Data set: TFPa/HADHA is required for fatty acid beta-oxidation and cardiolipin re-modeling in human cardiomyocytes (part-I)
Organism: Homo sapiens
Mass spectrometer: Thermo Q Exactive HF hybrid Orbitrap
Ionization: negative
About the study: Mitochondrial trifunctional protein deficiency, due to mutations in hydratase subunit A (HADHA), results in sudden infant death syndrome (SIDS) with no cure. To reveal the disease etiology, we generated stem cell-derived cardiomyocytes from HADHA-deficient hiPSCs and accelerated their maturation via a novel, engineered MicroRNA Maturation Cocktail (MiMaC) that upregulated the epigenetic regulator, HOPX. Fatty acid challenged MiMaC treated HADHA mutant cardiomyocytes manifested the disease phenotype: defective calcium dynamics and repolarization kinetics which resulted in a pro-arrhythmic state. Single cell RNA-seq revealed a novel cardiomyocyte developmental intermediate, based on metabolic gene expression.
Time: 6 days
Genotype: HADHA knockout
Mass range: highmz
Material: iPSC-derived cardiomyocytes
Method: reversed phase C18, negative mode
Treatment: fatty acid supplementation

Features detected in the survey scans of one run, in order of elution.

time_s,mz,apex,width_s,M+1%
288,1441.999,5.4e4,3,89
288,1592.137,4.5e4,1,-
288,1737.117,3.4e4,2,91
288,1584.046,3.4e4,2,88
289,1640.109,6.6e4,5,103
289,1425.080,2.2e4,2,103
289,1607.142,1.7e4,2,-
289,1690.124,1.1e5,4,94
289,1598.098,9.5e4,2,99
289,1548.079,7.5e4,3,73
289,1601.093,4.5e4,2,-
289,1457.049,2.4e4,6,-
289,1227.750,1.9e4,3,78
289,1254.764,1.9e4,2,69
289,1395.989,1.7e4,3,48
289,1767.107,1.7e4,2,59
290,1531.147,4.0e4,2,116
290,1621.882,2.4e4,3,105
290,1623.343,1.9e4,3,-
290,1229.977,1.7e4,2,95
291,1704.139,1.3e5,4,100
291,1495.144,5.0e4,4,79
291,1468.016,2.9e4,5,116
291,1602.099,2.5e4,3,-
291,1621.932,2.1e4,2,84
291,1477.025,2.1e4,4,-
291,1981.897,8.4e4,2,196
291,1456.049,4.1e4,6,-
291,1577.126,3.2e4,4,-
291,1591.622,2.5e4,2,64
291,1654.124,7.3e4,7,98
291,1968.891,3.1e4,2,162
291,1960.394,1.7e4,1,-
291,1956.890,9.4e4,2,167
291,1628.135,2.4e4,2,-
291,1932.887,7.3e4,3,-
291,1995.908,5.9e4,2,62
292,1933.387,6.7e4,4,-
292,1543.152,2.4e4,3,-
292,1567.117,1.9e4,2,-
292,1970.397,9.1e4,3,97
292,1931.887,4.1e4,3,182
292,1919.888,3.2e4,3,-
292,1994.903,2.1e4,2,223
292,1970.899,9.6e4,3,-
292,1945.895,7.5e4,4,-
292,1520.071,6.5e4,3,86
292,1996.408,4.9e4,3,-
292,1540.142,4.8e4,2,97
292,1920.383,3.4e4,3,-
292,1526.112,3.2e4,3,51
292,1420.060,1.9e4,3,-
293,1907.381,2.0e4,3,-
293,1728.134,2.0e4,2,74
293,1907.877,1.8e4,4,-
293,1545.085,8.0e4,2,-
293,1592.094,4.6e4,4,-
293,1730.154,3.4e4,2,91
293,1716.141,3.2e4,2,91
293,1588.090,2.9e4,3,53
293,1653.115,2.8e4,3,-
293,1539.134,2.5e4,3,-
293,1678.122,4.8e4,2,78
293,1703.130,3.8e4,2,-
293,1566.146,2.1e4,1,97
293,1490.125,2.0e4,2,84
293,1629.098,1.7e4,2,-
293,1471.049,1.7e4,3,54
293,1672.146,1.3e5,2,52
293,1446.071,1.3e5,4,96
293,1660.153,1.1e5,2,104
293,1971.905,7.5e4,3,43
293,1618.099,7.2e4,6,-
293,1972.409,5.8e4,2,32
293,1680.137,5.6e4,2,86
293,1666.123,4.5e4,2,108
293,1630.119,4.5e4,3,88
293,1616.095,3.5e4,3,88
293,1997.418,3.5e4,2,24
293,1603.112,3.2e4,3,-
293,1997.917,2.6e4,2,-
294,1946.900,7.8e4,3,-
294,1946.395,7.4e4,4,87
294,1984.915,4.7e4,3,-
294,1693.145,4.4e4,2,60
294,1985.415,3.3e4,2,41
294,1516.148,3.3e4,2,88
294,1985.912,2.4e4,2,-
295,1707.158,5.0e4,3,66
295,1959.908,1.1e5,3,71
295,1959.403,9.8e4,6,105
295,1642.115,9.8e4,8,96
295,1920.891,4.9e4,5,187
295,1282.010,4.2e4,1,85
295,1431.043,3.9e4,5,70
295,1553.153,3.4e4,2,-
295,1629.146,3.0e4,2,-
295,1908.388,2.9e4,5,-
295,1732.134,2.0e4,6,105
295,1574.380,4.7e4,3,-
295,1502.116,2.7e4,2,51
295,1429.023,2.7e4,5,95
295,1519.153,2.6e4,3,-
295,1576.385,2.5e4,2,-
295,1576.336,2.4e4,1,-
295,1279.997,1.9e4,14,-
296,1274.007,2.8e4,2,87
296,1533.163,1.1e5,3,69
296,1933.897,1.1e5,3,217
296,1921.389,8.7e4,4,-
296,1895.875,2.0e4,3,190
296,1889.399,2.9e4,2,-
297,1530.608,3.4e4,2,68
297,1552.090,5.5e4,2,-
297,1888.897,2.5e4,2,117
297,1559.126,2.2e4,2,-
297,1778.717,1.9e4,2,229
297,1478.022,1.3e5,3,96
297,1285.029,7.9e4,2,78
297,1299.779,3.7e4,3,71
297,1629.107,3.4e4,2,-
297,1399.939,3.2e4,2,149
298,1922.395,1.2e5,4,94
298,1493.065,3.4e4,3,-
298,1256.781,4.2e4,4,-
299,1937.407,2.4e4,1,-
299,1589.107,6.6e4,3,98
299,1936.915,4.3e4,3,-
299,1682.155,4.1e4,3,77
299,1500.300,3.2e4,2,95
299,1494.062,2.5e4,2,-
299,1623.140,1.2e5,4,-
299,1424.024,6.8e4,3,77
299,1482.079,5.1e4,2,-
299,1947.908,4.8e4,3,187
299,1474.038,4.4e4,4,77
299,1247.800,4.1e4,3,63
299,1652.177,3.6e4,7,-
299,1564.075,3.5e4,2,-
299,1362.936,3.1e4,3,110
299,1668.143,3.0e4,3,106
299,1470.056,2.5e4,2,67
299,1450.029,2.3e4,4,100
299,1494.074,2.0e4,3,-
299,1638.155,1.7e4,3,-
300,1630.178,7.9e4,2,-
300,1960.919,5.6e4,3,204
300,1676.189,4.1e4,3,114
300,1673.157,2.7e4,3,103
300,1458.058,2.5e4,3,-
300,1663.176,2.4e4,3,26
300,1986.928,2.2e4,2,-
300,1987.425,2.1e4,2,-
300,1681.138,1.7e4,3,-
300,1412.948,1.7e4,2,196
300,1559.128,1.3e5,3,-
300,1708.175,6.4e4,3,104
300,1694.158,6.0e4,3,95
300,1616.108,5.4e4,3,92
300,1457.056,2.7e4,3,-
300,1483.071,2.4e4,3,-
300,1680.140,2.2e4,4,-
300,1564.145,2.2e4,2,-
300,1548.336,1.9e4,2,-
300,1364.941,1.9e4,4,-
301,1258.030,1.2e5,2,78
301,1565.098,9.8e4,5,105
301,1466.045,5.0e4,3,49
301,1454.021,3.5e4,4,95
301,1441.019,2.2e4,4,-
301,1547.864,1.9e4,2,-
302,1484.069,8.4e4,3,83
302,1616.089,5.6e4,3,-
302,1284.045,6.9e4,2,84
302,1274.023,4.4e4,3,54
302,1254.817,4.7e4,2,44
302,1281.833,8.4e4,4,37
303,1576.052,1.2e5,3,112
303,1544.088,6.2e4,4,-
303,1273.020,5.2e4,3,-
303,1590.065,2.1e4,1,-
303,1567.103,6.2e4,4,-
303,1253.814,6.1e4,2,-
303,1592.104,5.1e4,3,93
303,1439.012,4.9e4,4,91
303,1536.057,1.1e5,3,98
303,1430.023,1.1e5,2,88
303,1502.016,8.6e4,2,98
303,1602.070,5.0e4,1,89
303,1535.027,3.8e4,1,-
303,1446.054,1.8e4,2,83
303,1462.026,1.3e5,3,115
303,1511.096,3.8e4,4,-
303,1494.028,3.5e4,3,-
303,1619.110,2.1e4,8,-
303,1527.034,3.3e4,1,128
303,1614.076,2.4e4,1,76
304,1464.034,7.2e4,3,-
304,1495.030,3.8e4,3,-
304,1656.133,4.0e4,10,-
